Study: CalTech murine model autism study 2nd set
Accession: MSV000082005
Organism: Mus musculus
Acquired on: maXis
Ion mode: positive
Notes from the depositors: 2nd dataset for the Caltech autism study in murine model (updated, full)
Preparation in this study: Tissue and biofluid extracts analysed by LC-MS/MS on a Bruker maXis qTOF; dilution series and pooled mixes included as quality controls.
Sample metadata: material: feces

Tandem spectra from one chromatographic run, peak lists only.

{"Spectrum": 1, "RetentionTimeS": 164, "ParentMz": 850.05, "mz_values": [162.02, 212.92, 243.94, 327.23, 327.97, 330.52, 350.94, 359.95, 397.55, 404.13, 409.95, 415.65, 452.95, 489.84, 495.77, 549.36, 552.03, 555.91, 564.96, 580.96, 590.88, 594.78, 605.79, 658.81, 675.97, 684.18, 696.79, 716.00, 728.89, 754.94, 777.23, 807.93, 808.00, 808.96, 809.01, 850.05], "intensity_values": [5, 4, 4, 5, 5, 4, 4, 4, 4, 5, 5, 4, 4, 5, 7, 4, 5, 4, 4, 4, 4, 4, 4, 4, 11, 4, 5, 4, 4, 5, 4, 7, 100, 6, 8, 25]}

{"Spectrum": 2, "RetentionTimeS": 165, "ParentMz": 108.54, "mz_values": [77.00, 86.01, 88.02, 95.00, 97.51, 98.51, 98.65, 98.71, 99.22, 104.03, 108.91], "intensity_values": [16, 12, 18, 15, 12, 100, 10, 11, 6, 12, 14]}

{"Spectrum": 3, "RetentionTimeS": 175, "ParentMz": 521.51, "mz_values": [90.98, 153.00, 218.98, 220.03, 244.97, 247.02, 293.48, 293.84, 333.93, 339.47, 341.93, 348.48, 348.96, 355.50, 378.95, 395.98, 397.00, 405.87, 429.42, 430.01, 435.00, 438.92, 442.48, 453.95, 458.20, 489.99, 498.01, 498.49, 502.90, 507.41, 507.50, 508.01, 509.49, 510.00, 516.51, 519.11], "intensity_values": [7, 7, 8, 8, 13, 8, 11, 7, 8, 14, 8, 8, 9, 7, 17, 9, 10, 8, 9, 8, 10, 11, 25, 7, 9, 10, 7, 53, 11, 8, 100, 19, 13, 14, 34, 7]}

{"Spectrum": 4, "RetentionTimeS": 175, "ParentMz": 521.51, "mz_values": [74.98, 149.06, 191.04, 206.03, 234.53, 281.97, 285.08, 313.01, 329.98, 331.22, 337.21, 348.48, 380.81, 395.50, 400.58, 412.93, 442.49, 448.19, 451.50, 453.93, 460.02, 470.15, 489.52, 497.56, 498.49, 498.64, 498.73, 498.99, 499.92, 507.39, 507.50, 508.00, 509.99, 510.71, 516.50, 517.00], "intensity_values": [11, 7, 9, 8, 8, 10, 8, 10, 9, 11, 9, 10, 9, 13, 8, 15, 11, 8, 20, 8, 13, 9, 9, 13, 67, 10, 15, 29, 8, 10, 100, 25, 11, 12, 12, 10]}

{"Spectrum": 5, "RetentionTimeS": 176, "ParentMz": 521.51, "mz_values": [190.94, 192.96, 195.21, 202.86, 243.94, 268.96, 279.93, 321.93, 332.22, 339.41, 340.98, 344.95, 395.49, 398.82, 404.50, 404.90, 404.99, 410.84, 423.93, 430.44, 431.08, 434.22, 489.56, 498.49, 498.94, 498.99, 501.22, 502.01, 504.80, 507.50, 507.72, 508.00, 508.17, 510.00, 513.83, 519.23], "intensity_values": [7, 8, 8, 10, 10, 11, 10, 10, 7, 8, 8, 7, 15, 10, 11, 10, 10, 9, 13, 7, 13, 10, 11, 62, 13, 31, 7, 12, 9, 100, 10, 17, 12, 20, 7, 10]}

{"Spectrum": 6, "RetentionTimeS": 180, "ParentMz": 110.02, "mz_values": [77.00, 89.01, 96.01, 96.51, 97.51, 98.51, 107.52], "intensity_values": [9, 4, 21, 8, 7, 100, 23]}

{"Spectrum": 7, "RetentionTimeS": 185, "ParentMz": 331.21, "mz_values": [112.03, 120.08, 136.12, 149.01, 177.00, 203.00, 223.09, 225.98, 229.07, 232.97, 237.01, 240.02, 245.00, 253.07, 260.92, 263.07, 267.99, 272.12, 276.56, 291.01, 304.86, 308.54, 310.97, 313.07, 318.21, 325.27, 329.21, 329.24, 331.15, 331.21, 331.42], "intensity_values": [8, 6, 10, 6, 6, 5, 6, 7, 6, 8, 8, 9, 4, 8, 7, 4, 8, 7, 8, 5, 3, 8, 6, 7, 8, 3, 16, 6, 6, 100, 4]}

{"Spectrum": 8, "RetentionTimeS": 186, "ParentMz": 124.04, "mz_values": [76.52, 80.05, 84.96, 99.94, 112.03, 112.54, 117.96, 120.98, 124.04, 124.06, 124.09], "intensity_values": [19, 33, 20, 17, 22, 36, 12, 22, 100, 30, 78]}

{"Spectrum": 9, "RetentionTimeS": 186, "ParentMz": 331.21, "mz_values": [149.06, 199.05, 231.00, 232.00, 232.92, 248.49, 254.97, 263.06, 265.08, 266.97, 271.99, 273.01, 283.86, 297.38, 304.97, 315.07, 329.19, 329.41, 331.12, 331.16, 331.21], "intensity_values": [13, 4, 7, 7, 3, 9, 7, 4, 5, 5, 10, 8, 10, 8, 3, 5, 12, 7, 7, 6, 100]}

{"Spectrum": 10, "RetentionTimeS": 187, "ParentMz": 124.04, "mz_values": [84.96, 91.74, 116.94, 120.98, 123.95, 124.04], "intensity_values": [8, 6, 10, 11, 14, 100]}

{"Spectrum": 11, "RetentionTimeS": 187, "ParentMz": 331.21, "mz_values": [149.06, 176.06, 177.00, 188.92, 230.95, 246.90, 259.00, 271.02, 281.06, 289.92, 294.51, 303.17, 311.18, 312.20, 325.95, 329.16, 329.19, 331.01, 331.17, 331.21], "intensity_values": [63, 11, 9, 8, 8, 9, 7, 12, 9, 7, 5, 6, 8, 8, 10, 8, 19, 9, 17, 100]}

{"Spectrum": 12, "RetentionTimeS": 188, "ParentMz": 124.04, "mz_values": [84.96, 86.01, 109.96, 124.04, 124.06, 124.09], "intensity_values": [17, 7, 5, 100, 25, 18]}

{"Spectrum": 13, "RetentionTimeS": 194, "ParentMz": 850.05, "mz_values": [164.96, 167.04, 175.98, 182.97, 185.10, 195.10, 219.49, 248.91, 266.94, 287.19, 294.12, 299.08, 339.95, 402.84, 518.21, 543.95, 554.11, 563.96, 581.95, 601.46, 628.98, 635.87, 655.97, 675.98, 694.00, 694.22, 742.83, 760.01, 782.72, 807.85, 807.91, 808.00, 808.95, 809.02, 845.46, 850.06], "intensity_values": [4, 6, 5, 11, 4, 4, 5, 5, 5, 4, 4, 4, 7, 4, 5, 5, 4, 7, 5, 6, 5, 4, 5, 20, 5, 4, 4, 5, 5, 5, 7, 100, 6, 15, 4, 15]}

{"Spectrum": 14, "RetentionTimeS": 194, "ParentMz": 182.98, "mz_values": [97.97, 112.27, 113.96, 117.98, 123.06, 131.97, 141.96, 154.99, 159.97, 160.97, 161.05, 161.09, 165.04, 165.09, 165.13, 177.98, 179.10, 183.12], "intensity_values": [19, 8, 16, 7, 11, 16, 77, 7, 100, 12, 8, 7, 13, 9, 6, 14, 4, 6]}

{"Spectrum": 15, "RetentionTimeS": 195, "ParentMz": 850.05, "mz_values": [245.93, 246.93, 259.97, 299.92, 319.93, 340.94, 346.99, 408.81, 431.96, 434.99, 451.95, 461.94, 465.96, 470.41, 523.96, 543.96, 555.93, 557.99, 563.97, 568.70, 572.03, 583.99, 655.96, 656.98, 675.97, 709.94, 711.74, 742.56, 759.71, 766.72, 807.90, 808.00, 808.08, 808.99, 820.76, 850.05], "intensity_values": [3, 6, 4, 3, 5, 5, 4, 3, 4, 3, 11, 4, 5, 4, 6, 4, 4, 3, 5, 3, 3, 5, 4, 3, 8, 6, 4, 4, 4, 3, 6, 100, 5, 13, 4, 36]}

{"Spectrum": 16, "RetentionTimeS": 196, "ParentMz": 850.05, "mz_values": [80.95, 186.96, 190.96, 192.97, 208.93, 225.93, 245.94, 300.96, 317.95, 319.94, 341.24, 346.98, 419.88, 426.79, 452.91, 501.41, 526.85, 551.82, 563.96, 654.82, 660.28, 672.31, 677.46, 688.31, 721.81, 737.86, 775.55, 776.51, 796.97, 807.37, 808.00, 808.33, 809.00, 849.92, 849.99, 850.05], "intensity_values": [4, 4, 6, 7, 5, 5, 11, 4, 5, 4, 4, 5, 7, 4, 5, 5, 6, 4, 5, 5, 4, 6, 7, 5, 5, 4, 6, 5, 5, 4, 100, 5, 11, 4, 4, 34]}

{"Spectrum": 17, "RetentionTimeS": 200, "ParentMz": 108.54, "mz_values": [86.01, 87.00, 90.46, 96.01, 98.01, 98.51, 99.01, 99.43, 99.60], "intensity_values": [15, 11, 5, 12, 16, 100, 16, 6, 7]}

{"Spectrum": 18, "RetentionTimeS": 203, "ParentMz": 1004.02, "mz_values": [84.91, 313.52, 322.85, 413.99, 443.53, 451.02, 458.30, 481.07, 529.71, 538.93, 583.79, 588.77, 590.78, 618.58, 628.39, 655.97, 666.60, 708.60, 715.04, 749.73, 750.43, 830.36, 847.17, 856.10, 856.85, 895.92, 900.15, 908.46, 923.03, 929.64, 943.88, 943.99, 944.10, 945.00, 952.31, 1000.98], "intensity_values": [6, 11, 12, 8, 9, 6, 9, 8, 11, 5, 6, 7, 6, 6, 6, 5, 8, 8, 6, 5, 8, 9, 6, 5, 10, 8, 6, 5, 7, 6, 6, 100, 6, 29, 5, 6]}

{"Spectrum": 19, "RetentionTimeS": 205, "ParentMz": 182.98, "mz_values": [97.97, 118.94, 131.00, 134.93, 141.93, 141.96, 148.00, 150.63, 159.97, 160.94, 162.00, 162.07, 177.98, 182.95, 182.98, 183.02, 183.12], "intensity_values": [24, 10, 7, 7, 6, 26, 14, 14, 100, 8, 11, 4, 10, 8, 7, 12, 18]}

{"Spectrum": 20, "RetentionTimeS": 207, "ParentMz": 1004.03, "mz_values": [80.95, 83.06, 88.07, 135.00, 231.13, 320.49, 389.85, 449.90, 455.63, 498.00, 566.87, 576.87, 604.96, 633.36, 683.77, 685.09, 688.83, 770.33, 773.83, 774.32, 820.38, 862.02, 864.35, 877.49, 882.34, 900.33, 921.99, 934.08, 943.87, 943.91, 943.99, 945.00, 946.08, 948.50, 971.94, 1000.30], "intensity_values": [7, 7, 11, 8, 5, 8, 7, 10, 6, 8, 5, 6, 6, 6, 5, 5, 6, 5, 7, 7, 7, 6, 5, 10, 6, 5, 5, 6, 5, 11, 100, 34, 7, 6, 5, 8]}

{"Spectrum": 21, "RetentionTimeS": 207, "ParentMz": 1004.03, "mz_values": [84.08, 115.04, 132.97, 240.96, 243.94, 302.93, 382.84, 401.02, 437.57, 437.95, 463.14, 483.03, 530.75, 553.73, 688.70, 698.67, 706.75, 710.90, 752.85, 754.71, 756.41, 762.11, 777.93, 781.49, 789.48, 797.87, 816.58, 865.31, 884.83, 904.41, 943.88, 943.99, 944.92, 945.00, 962.29, 965.85], "intensity_values": [8, 5, 6, 6, 5, 7, 6, 7, 9, 7, 6, 5, 7, 9, 6, 6, 6, 5, 7, 5, 5, 7, 6, 8, 21, 5, 6, 5, 7, 7, 7, 100, 13, 21, 5, 7]}

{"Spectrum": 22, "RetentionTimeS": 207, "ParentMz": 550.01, "mz_values": [84.21, 115.96, 116.96, 131.97, 133.96, 151.97, 163.01, 167.02, 235.98, 247.93, 292.05, 319.93, 342.02, 348.07, 361.94, 363.13, 367.48, 374.95, 375.51, 384.42, 387.18, 409.96, 417.02, 433.93, 437.03, 503.34, 514.06, 514.96, 519.24, 526.00, 526.51, 527.00, 527.04, 527.50, 529.92, 535.43], "intensity_values": [23, 15, 13, 23, 12, 13, 12, 15, 16, 17, 18, 30, 19, 17, 14, 18, 13, 14, 12, 17, 12, 16, 19, 12, 12, 12, 13, 17, 12, 36, 100, 69, 19, 16, 22, 14]}

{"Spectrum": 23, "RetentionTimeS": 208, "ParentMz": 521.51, "mz_values": [175.98, 181.09, 229.92, 247.93, 256.00, 257.98, 302.05, 310.99, 321.92, 338.64, 339.48, 350.97, 373.85, 388.93, 403.00, 407.00, 419.19, 424.13, 431.91, 441.84, 450.92, 451.48, 457.94, 471.50, 480.83, 498.48, 498.68, 498.98, 499.50, 500.49, 507.50, 508.00, 517.01, 518.49, 519.00, 519.05], "intensity_values": [12, 14, 15, 22, 15, 12, 16, 14, 12, 15, 26, 15, 12, 12, 13, 14, 16, 15, 15, 13, 25, 16, 12, 15, 12, 65, 12, 12, 20, 14, 100, 57, 17, 15, 26, 14]}

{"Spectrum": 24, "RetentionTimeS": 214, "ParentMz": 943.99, "mz_values": [202.96, 252.91, 267.15, 348.97, 381.29, 390.96, 415.09, 421.14, 434.97, 445.65, 452.38, 498.50, 512.55, 578.25, 578.42, 580.95, 603.72, 617.24, 670.80, 685.93, 692.70, 708.79, 708.86, 712.61, 755.90, 759.92, 789.59, 800.01, 845.01, 873.81, 878.79, 893.84, 898.83, 921.98, 943.99, 944.35], "intensity_values": [9, 13, 9, 12, 9, 9, 10, 8, 8, 9, 8, 13, 8, 9, 8, 12, 7, 12, 8, 8, 8, 10, 8, 10, 7, 8, 8, 8, 9, 8, 10, 8, 10, 11, 100, 11]}

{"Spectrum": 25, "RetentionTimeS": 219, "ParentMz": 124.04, "mz_values": [92.81, 124.04, 124.09, 124.13], "intensity_values": [12, 100, 16, 8]}

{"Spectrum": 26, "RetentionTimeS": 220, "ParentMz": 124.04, "mz_values": [84.96, 96.05, 100.03, 108.54, 110.01, 113.96, 114.02, 124.00, 124.04, 124.06, 124.09], "intensity_values": [11, 17, 15, 20, 17, 8, 14, 16, 100, 42, 38]}

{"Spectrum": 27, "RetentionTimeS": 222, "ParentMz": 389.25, "mz_values": [93.42, 131.95, 134.01, 149.02, 198.95, 209.48, 210.86, 218.99, 225.99, 230.93, 233.08, 240.05, 242.95, 252.96, 264.41, 274.87, 282.04, 287.50, 299.99, 312.75, 313.23, 313.58, 313.91, 321.23, 332.98, 335.16, 342.92, 350.96, 355.05, 366.35, 373.23, 387.19, 387.23, 387.63, 389.18, 389.25], "intensity_values": [6, 3, 3, 16, 7, 7, 6, 5, 6, 6, 3, 5, 5, 6, 5, 4, 7, 5, 5, 5, 6, 3, 5, 3, 3, 5, 3, 10, 4, 5, 4, 6, 3, 4, 14, 100]}

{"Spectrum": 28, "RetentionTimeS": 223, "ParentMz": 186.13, "mz_values": [75.01, 77.01, 81.07, 92.90, 115.98, 121.07, 137.06, 144.00, 145.95, 146.11, 150.00, 154.07, 161.97, 162.10, 163.07, 163.11, 164.06, 164.12, 166.98, 175.08, 180.02, 180.11, 181.13, 181.95, 186.09, 186.13], "intensity_values": [16, 11, 15, 12, 13, 11, 17, 12, 13, 12, 21, 11, 15, 11, 9, 100, 11, 22, 13, 14, 6, 11, 14, 36, 13, 28]}

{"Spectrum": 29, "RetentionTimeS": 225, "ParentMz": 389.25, "mz_values": [130.94, 155.01, 160.97, 168.02, 178.97, 206.03, 226.94, 234.99, 247.94, 249.10, 257.01, 265.17, 271.92, 279.04, 287.06, 292.98, 295.01, 297.97, 316.95, 327.87, 331.97, 334.95, 335.51, 339.22, 345.10, 355.97, 386.89, 386.95, 387.23, 389.18, 389.25], "intensity_values": [15, 15, 10, 8, 10, 9, 5, 6, 6, 8, 7, 7, 7, 6, 8, 8, 7, 3, 7, 10, 8, 9, 11, 6, 8, 10, 8, 6, 14, 5, 100]}

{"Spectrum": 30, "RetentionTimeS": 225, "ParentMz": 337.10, "mz_values": [107.07, 151.10, 158.93, 161.99, 176.04, 179.98, 192.00, 193.01, 197.78, 208.88, 208.98, 220.96, 232.96, 263.09, 277.07, 281.50, 289.51, 298.95, 316.45, 331.90, 332.23, 334.45, 337.10, 337.14], "intensity_values": [11, 9, 7, 15, 7, 9, 9, 10, 18, 11, 11, 9, 14, 7, 10, 7, 9, 10, 13, 8, 8, 7, 100, 9]}
